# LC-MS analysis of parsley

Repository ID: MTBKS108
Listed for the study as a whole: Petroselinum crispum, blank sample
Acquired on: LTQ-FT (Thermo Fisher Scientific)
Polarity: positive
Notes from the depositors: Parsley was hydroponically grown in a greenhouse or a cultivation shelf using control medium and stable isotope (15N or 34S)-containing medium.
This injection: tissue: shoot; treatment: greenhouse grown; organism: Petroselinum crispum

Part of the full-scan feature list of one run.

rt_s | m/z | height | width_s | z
2416 | 447.222 | 4.2e4 | 13 | 1
2416 | 580.300 | 2.8e4 | 17 | 1
2420 | 416.249 | 5.4e4 | 17 | 1
2420 | 581.571 | 3.3e4 | 9 | -
2421 | 400.218 | 9.3e4 | 13 | 1
2423 | 497.236 | 8.1e4 | 15 | 1
2423 | 504.338 | 5.8e4 | 12 | 1
2423 | 649.983 | 3.1e4 | 13 | -
2425 | 581.562 | 3.5e4 | 17 | -
2425 | 813.209 | 3.3e4 | 15 | 1
2425 | 526.178 | 3.2e4 | 14 | -
2427 | 398.202 | 3.8e4 | 16 | 1
2427 | 508.203 | 3.0e4 | 17 | 1
2429 | 499.239 | 8.1e4 | 16 | 1
2429 | 621.181 | 5.6e4 | 14 | 1
2429 | 650.342 | 4.1e4 | 12 | 1
2429 | 522.182 | 3.2e4 | 23 | 1
2429 | 183.086 | 2.9e4 | 16 | -
2431 | 571.223 | 9.2e4 | 20 | 1
2431 | 416.231 | 6.5e4 | 16 | 1
2431 | 384.223 | 5.8e4 | 14 | 1
2431 | 627.156 | 5.5e4 | 14 | 1
2431 | 353.163 | 3.9e4 | 18 | 1
2431 | 588.250 | 3.8e4 | 18 | -
2431 | 409.129 | 3.4e4 | 16 | -
2433 | 404.119 | 3.2e4 | 23 | -
2433 | 468.208 | 2.9e4 | 17 | 1
2437 | 594.370 | 9.8e4 | 13 | 1
2437 | 415.254 | 6.7e4 | 14 | 1
2437 | 521.187 | 3.9e4 | 23 | -
2437 | 562.177 | 3.2e4 | 19 | 1
2437 | 538.213 | 2.8e4 | 25 | -
2437 | 453.210 | 2.8e4 | 13 | -
2439 | 521.202 | 1.3e5 | 17 | 1
2439 | 341.138 | 6.7e4 | 17 | 1
2441 | 757.219 | 7.1e4 | 13 | 1
2443 | 434.202 | 2.8e4 | 9 | 1
2445 | 581.564 | 3.7e4 | 13 | -
2445 | 447.222 | 3.7e4 | 15 | 1
2445 | 526.179 | 3.4e4 | 17 | -
2445 | 649.981 | 3.4e4 | 13 | -
2445 | 183.086 | 3.3e4 | 47 | -
2445 | 613.872 | 2.8e4 | 16 | -
2447 | 465.233 | 5.5e4 | 17 | -
2447 | 870.469 | 2.9e4 | 11 | 1
2450 | 311.170 | 5.0e4 | 18 | 1
2450 | 526.160 | 3.7e4 | 13 | -
2452 | 649.971 | 3.1e4 | 7 | -
2452 | 526.170 | 3.1e4 | 18 | -
2454 | 380.191 | 1.3e5 | 14 | 1
2455 | 635.349 | 3.7e4 | 12 | 1
2457 | 473.296 | 5.6e4 | 12 | 1
2457 | 652.356 | 3.9e4 | 12 | 1
2457 | 348.202 | 3.1e4 | 14 | 1
2457 | 418.254 | 2.8e4 | 7 | -
2459 | 439.176 | 1.3e5 | 16 | 1
2459 | 423.202 | 8.5e4 | 14 | 1
2459 | 650.000 | 3.9e4 | 14 | -
2461 | 581.555 | 4.5e4 | 16 | -
2461 | 526.171 | 4.3e4 | 7 | -
2461 | 649.976 | 4.1e4 | 38 | -
2461 | 480.421 | 2.9e4 | 33 | -
2462 | 511.215 | 7.8e4 | 16 | 1
2464 | 581.575 | 4.7e4 | 25 | -
2464 | 726.412 | 3.0e4 | 13 | 1
2464 | 613.883 | 3.0e4 | 23 | -
2464 | 490.276 | 2.9e4 | 18 | -
2464 | 690.618 | 2.7e4 | 21 | -
2466 | 631.260 | 5.2e4 | 16 | 1
2468 | 528.265 | 4.1e4 | 15 | 1
2468 | 518.317 | 3.6e4 | 15 | -
2470 | 465.233 | 1.3e5 | 13 | 1
2470 | 511.238 | 4.5e4 | 18 | 1
2472 | 443.148 | 2.9e4 | 15 | -
2474 | 479.189 | 4.1e4 | 11 | 1
2474 | 486.291 | 2.9e4 | 9 | 1
2475 | 414.111 | 4.7e4 | 24 | -
2475 | 642.239 | 2.7e4 | 22 | -
2477 | 756.405 | 1.2e5 | 13 | 1
2477 | 521.260 | 2.8e4 | 27 | -
2479 | 340.103 | 8.4e4 | 15 | 1
2479 | 581.553 | 3.2e4 | 11 | -
2481 | 607.202 | 3.6e4 | 24 | 1
2481 | 526.168 | 3.1e4 | 16 | -
2482 | 541.262 | 6.0e4 | 13 | -
2482 | 616.260 | 4.8e4 | 15 | 1
2482 | 566.281 | 3.8e4 | 16 | 1
2484 | 581.572 | 4.6e4 | 7 | -
2484 | 526.185 | 4.3e4 | 9 | -
2484 | 649.993 | 3.8e4 | 35 | -
2484 | 613.882 | 3.2e4 | 20 | -
2484 | 480.430 | 3.1e4 | 15 | -
2484 | 419.170 | 3.0e4 | 16 | -
2486 | 340.103 | 9.7e4 | 8 | 1
2486 | 843.219 | 7.4e4 | 15 | 1
2486 | 638.396 | 4.8e4 | 11 | 1
2488 | 450.197 | 3.8e4 | 20 | 1
2488 | 846.303 | 3.7e4 | 13 | 1
2490 | 379.173 | 6.8e4 | 17 | 1
2490 | 460.275 | 4.5e4 | 19 | 1
